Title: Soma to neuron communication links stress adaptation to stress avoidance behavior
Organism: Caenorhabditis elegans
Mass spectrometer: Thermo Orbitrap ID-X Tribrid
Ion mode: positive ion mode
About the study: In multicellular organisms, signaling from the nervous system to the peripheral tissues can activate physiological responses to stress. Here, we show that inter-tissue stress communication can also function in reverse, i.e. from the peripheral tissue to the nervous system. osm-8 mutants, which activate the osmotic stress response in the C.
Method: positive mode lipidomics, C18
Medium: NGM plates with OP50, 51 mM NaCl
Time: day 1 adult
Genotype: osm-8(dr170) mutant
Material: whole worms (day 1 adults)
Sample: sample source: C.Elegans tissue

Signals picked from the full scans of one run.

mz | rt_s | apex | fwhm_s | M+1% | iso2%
601.4715 | 1272 | 1.4e5 | 58 | - | -
907.7713 | 1273 | 6.9e5 | 8 | 52 | -
896.8054 | 1273 | 4.8e5 | 9 | 70 | -
716.5517 | 1273 | 1.7e5 | 61 | - | -
869.7562 | 1273 | 1.5e5 | 9 | - | -
1012.9265 | 1275 | 8.2e5 | 6 | 61 | -
672.5257 | 1275 | 2.1e5 | 375 | - | -
315.2311 | 1275 | 1.6e5 | 26 | - | -
453.3979 | 1275 | 1.4e5 | 21 | - | -
497.4242 | 1275 | 1.4e5 | 168 | - | -
645.4979 | 1275 | 1.3e5 | 48 | - | -
460.2694 | 1275 | 1.1e5 | 303 | - | -
373.9628 | 1275 | 9.5e4 | 15 | - | -
530.4414 | 1275 | 8.8e4 | 21 | - | -
966.8477 | 1276 | 6.2e5 | 8 | 83 | -
910.8217 | 1276 | 4.9e5 | 6 | 72 | -
438.3789 | 1276 | 4.5e5 | 122 | - | -
464.3734 | 1276 | 4.2e5 | 319 | - | -
884.8054 | 1276 | 3.0e5 | 6 | 58 | -
257.1682 | 1276 | 2.7e5 | 321 | - | -
923.8801 | 1276 | 2.4e5 | 20 | 38 | -
1026.9413 | 1276 | 1.9e5 | 12 | - | -
659.5135 | 1276 | 1.7e5 | 168 | - | -
732.5472 | 1276 | 1.2e5 | 9 | - | -
406.2433 | 1276 | 8.5e4 | 9 | - | -
834.7907 | 1278 | 2.7e5 | 11 | 52 | -
937.8943 | 1278 | 1.9e5 | 17 | - | -
513.4191 | 1278 | 1.4e5 | 360 | - | -
860.8062 | 1279 | 6.4e5 | 15 | - | -
600.4681 | 1279 | 3.1e5 | 320 | - | -
506.4204 | 1279 | 1.2e5 | 32 | - | -
290.0817 | 1279 | 1.0e5 | 44 | - | -
980.8878 | 1281 | 8.7e5 | 8 | 65 | 32
764.5740 | 1281 | 8.5e5 | 98 | 45 | -
872.8065 | 1281 | 7.9e5 | 8 | 54 | -
921.7874 | 1281 | 7.6e5 | 6 | 58 | 19
750.5583 | 1281 | 7.5e5 | 157 | 48 | -
526.4313 | 1281 | 6.5e5 | 384 | - | -
886.8221 | 1281 | 6.2e5 | 11 | 67 | -
909.7882 | 1281 | 3.2e5 | 8 | 58 | -
385.3465 | 1281 | 2.7e5 | 319 | 33 | -
494.4114 | 1281 | 1.8e5 | 60 | - | -
746.5625 | 1281 | 1.8e5 | 144 | 49 | -
1008.9168 | 1281 | 1.5e5 | 6 | 84 | 45
461.3665 | 1281 | 1.4e5 | 24 | - | -
884.7759 | 1281 | 1.3e5 | 6 | - | -
338.3417 | 1281 | 1.2e5 | 14 | - | -
261.1484 | 1281 | 1.2e5 | 21 | - | -
847.7942 | 1281 | 1.1e5 | 9 | - | -
257.2669 | 1281 | 9.3e4 | 72 | - | -
984.8952 | 1283 | 6.1e5 | 8 | 67 | -
935.8023 | 1283 | 5.2e5 | 5 | - | -
898.8220 | 1283 | 4.7e5 | 9 | 67 | -
512.4156 | 1283 | 4.4e5 | 372 | - | -
912.8369 | 1283 | 3.7e5 | 9 | 54 | -
540.4470 | 1283 | 3.5e5 | 405 | - | -
924.8368 | 1283 | 3.3e5 | 12 | 56 | -
854.8077 | 1283 | 3.3e5 | 12 | - | -
483.4085 | 1283 | 1.8e5 | 318 | - | -
557.4453 | 1283 | 1.5e5 | 172 | - | -
1027.9455 | 1283 | 1.3e5 | 11 | - | -
439.3823 | 1283 | 1.3e5 | 36 | - | -
488.3220 | 1283 | 8.7e4 | 17 | - | -
408.3684 | 1283 | 8.5e4 | 67 | - | -
1041.9604 | 1283 | 8.5e4 | 6 | - | -
614.4837 | 1284 | 4.9e5 | 387 | - | -
468.3895 | 1284 | 3.5e5 | 370 | - | -
867.8200 | 1286 | 7.5e5 | 8 | 27 | -
822.7900 | 1286 | 9.8e4 | 8 | - | -
994.8796 | 1287 | 1.9e5 | 6 | 76 | -
329.2468 | 1287 | 1.6e5 | 11 | - | -
266.2437 | 1287 | 1.3e5 | 8 | - | -
252.2280 | 1287 | 1.1e5 | 8 | - | -
339.1922 | 1287 | 1.1e5 | 9 | - | -
861.8097 | 1289 | 4.2e5 | 15 | - | -
836.8061 | 1289 | 3.2e5 | 8 | 45 | 16
1028.9577 | 1290 | 8.4e5 | 8 | 65 | -
900.8375 | 1290 | 8.0e5 | 12 | 66 | -
977.9271 | 1290 | 6.1e5 | 20 | 36 | -
958.9145 | 1290 | 3.8e5 | 9 | 57 | -
972.9304 | 1290 | 2.7e5 | 9 | 69 | -
527.4348 | 1290 | 2.2e5 | 381 | - | -
924.8075 | 1290 | 1.3e5 | 6 | - | -
541.4504 | 1290 | 1.2e5 | 302 | - | -
881.8360 | 1292 | 7.1e5 | 8 | 35 | -
985.8944 | 1292 | 5.5e5 | 6 | - | -
984.8952 | 1292 | 4.7e5 | 8 | - | -
850.8221 | 1292 | 4.6e5 | 9 | 65 | 22
991.9430 | 1292 | 3.9e5 | 15 | 42 | -
999.9117 | 1292 | 2.3e5 | 12 | - | -
926.8528 | 1292 | 2.2e5 | 14 | 75 | -
949.8192 | 1292 | 2.1e5 | 6 | - | -
1042.9729 | 1292 | 1.7e5 | 9 | 58 | -
996.8951 | 1292 | 1.4e5 | 8 | 86 | -
911.8019 | 1292 | 1.2e5 | 9 | - | -
940.8689 | 1292 | 1.2e5 | 8 | 58 | -
279.1591 | 1293 | 7.8e5 | 621 | - | -
986.9108 | 1293 | 6.7e5 | 17 | 84 | -
946.9144 | 1293 | 5.7e5 | 9 | 72 | 21
577.5555 | 1293 | 1.2e5 | 6 | - | -
874.7864 | 1293 | 8.9e4 | 27 | - | -
1017.9608 | 1295 | 4.5e5 | 11 | 40 | -
928.8687 | 1295 | 4.0e5 | 12 | 71 | -
960.9307 | 1295 | 3.6e5 | 8 | 68 | 23
937.8193 | 1295 | 3.0e5 | 8 | 63 | -
284.2948 | 1295 | 3.0e5 | 130 | 20 | -
806.7959 | 1295 | 1.6e5 | 6 | - | -
896.8547 | 1295 | 1.1e5 | 8 | - | -
419.3156 | 1295 | 1.0e5 | 316 | - | -
488.3946 | 1296 | 1.3e5 | 304 | - | -
956.8995 | 1296 | 8.6e4 | 12 | - | -
1030.9730 | 1298 | 2.8e5 | 12 | 70 | 29
263.2693 | 1298 | 2.6e5 | 311 | - | -
998.9105 | 1298 | 2.1e5 | 15 | - | -
951.8348 | 1298 | 1.8e5 | 8 | 65 | 24
925.8199 | 1298 | 1.1e5 | 8 | 55 | -
288.2533 | 1299 | 7.3e5 | 317 | 19 | -
944.8998 | 1299 | 3.6e5 | 8 | 82 | -
942.8848 | 1299 | 2.8e5 | 6 | 66 | -
1005.9601 | 1299 | 1.7e5 | 12 | 30 | -
986.9466 | 1299 | 1.4e5 | 11 | 74 | -
907.8093 | 1299 | 1.1e5 | 9 | 57 | -
957.8986 | 1299 | 9.4e4 | 8 | - | -
876.8019 | 1299 | 9.4e4 | 26 | - | -
963.9127 | 1301 | 5.7e5 | 8 | - | -
280.1624 | 1301 | 1.5e5 | 309 | - | -
939.8348 | 1301 | 1.3e5 | 6 | 54 | -
895.8092 | 1301 | 1.2e5 | 11 | - | -
1019.9753 | 1301 | 1.0e5 | 10 | 30 | -
989.9305 | 1302 | 5.4e5 | 12 | - | -
256.2635 | 1302 | 4.7e5 | 153 | - | -
879.8566 | 1302 | 2.8e5 | 10 | 38 | -
910.8703 | 1302 | 1.3e5 | 8 | - | -
932.8996 | 1304 | 6.9e5 | 6 | 68 | 20
930.8840 | 1304 | 5.3e5 | 17 | 72 | -
974.9463 | 1304 | 2.0e5 | 7 | 74 | -
909.8245 | 1304 | 1.8e5 | 6 | 65 | -
965.8511 | 1304 | 1.5e5 | 9 | 62 | -
1181.0627 | 1304 | 1.4e5 | 8 | 86 | 38
988.9620 | 1304 | 9.0e4 | 6 | 84 | -
949.8983 | 1305 | 7.8e5 | 18 | - | -
1044.9890 | 1305 | 1.5e5 | 11 | 67 | -
834.8277 | 1307 | 1.4e5 | 5 | 52 | -
979.8669 | 1307 | 1.4e5 | 7 | 66 | 25
893.8727 | 1309 | 2.6e5 | 6 | 32 | -
920.8961 | 1309 | 1.5e5 | 8 | 59 | -
946.9157 | 1309 | 1.1e5 | 9 | 63 | -
1263.1875 | 1311 | 2.0e5 | 4 | 103 | 49
991.9450 | 1311 | 1.9e5 | 8 | 36 | -
967.8668 | 1311 | 8.3e4 | 6 | 77 | -
1209.0944 | 1312 | 1.3e5 | 10 | 98 | 46
932.9004 | 1314 | 1.3e5 | 6 | - | -
1029.9586 | 1314 | 8.6e4 | 10 | - | -
988.9271 | 1315 | 8.1e5 | 8 | - | -
1016.9584 | 1315 | 2.9e5 | 17 | 69 | -
1002.9427 | 1317 | 5.6e5 | 6 | 74 | -
1239.0989 | 1317 | 1.9e5 | 4 | 78 | 38
1028.9583 | 1317 | 9.1e4 | 16 | - | -
862.8585 | 1317 | 9.1e4 | 4 | 63 | -
1042.9736 | 1319 | 8.3e4 | 5 | 85 | -
1005.9612 | 1323 | 8.9e4 | 14 | 37 | -
1267.1298 | 1326 | 1.0e5 | 4 | 78 | 42
1030.9738 | 1327 | 3.1e5 | 4 | 71 | 29
1059.0053 | 1327 | 1.0e5 | 5 | 67 | -
1044.9895 | 1329 | 1.3e5 | 5 | 88 | 37
1163.0526 | 1333 | 1.3e5 | 5 | 74 | 27
1059.0051 | 1339 | 9.9e4 | 5 | 79 | 35
1191.0836 | 1346 | 2.3e5 | 5 | 88 | 35
888.8014 | 1355 | 1.7e5 | 2 | 55 | -
860.7700 | 1355 | 1.3e5 | 2 | 54 | -
916.8326 | 1355 | 1.1e5 | 3 | 62 | -
902.8177 | 1355 | 9.3e4 | 3 | 75 | -
1219.1151 | 1360 | 1.8e5 | 5 | 77 | 43
888.8011 | 1375 | 3.1e5 | 2 | 59 | -
860.7698 | 1375 | 2.0e5 | 2 | 64 | -
916.8327 | 1375 | 2.0e5 | 2 | 74 | -
902.8174 | 1375 | 1.6e5 | 2 | 78 | -
874.7857 | 1375 | 1.5e5 | 2 | 62 | -
876.8015 | 1375 | 1.5e5 | 2 | 56 | -
862.7857 | 1375 | 1.3e5 | 2 | 73 | -
930.8489 | 1375 | 1.0e5 | 2 | 86 | -
888.8014 | 1388 | 1.1e5 | 2 | 76 | -
916.8322 | 1388 | 9.0e4 | 2 | 58 | -
438.3489 | 1419 | 8.7e4 | 242 | - | -
251.9696 | 1433 | 1.0e5 | 254 | - | -
450.3576 | 1488 | 1.7e5 | 288 | - | -
277.9219 | 1490 | 9.1e4 | 214 | - | -
708.5117 | 1518 | 8.7e4 | 227 | - | -
449.3374 | 1547 | 5.7e5 | 185 | - | -
473.2646 | 1548 | 1.4e5 | 224 | - | -
450.3411 | 1555 | 1.7e5 | 172 | - | -
310.2352 | 1562 | 1.8e5 | 217 | - | -
443.3342 | 1576 | 1.1e5 | 113 | - | -
281.9522 | 1581 | 3.3e5 | 6 | - | -
363.9551 | 1581 | 3.2e5 | 5 | - | -
271.9730 | 1581 | 3.2e5 | 7 | - | -
597.0109 | 1581 | 3.1e5 | 5 | - | -
262.9815 | 1581 | 2.3e5 | 7 | - | -
344.9846 | 1581 | 2.3e5 | 7 | - | -
284.9933 | 1581 | 1.7e5 | 7 | - | -
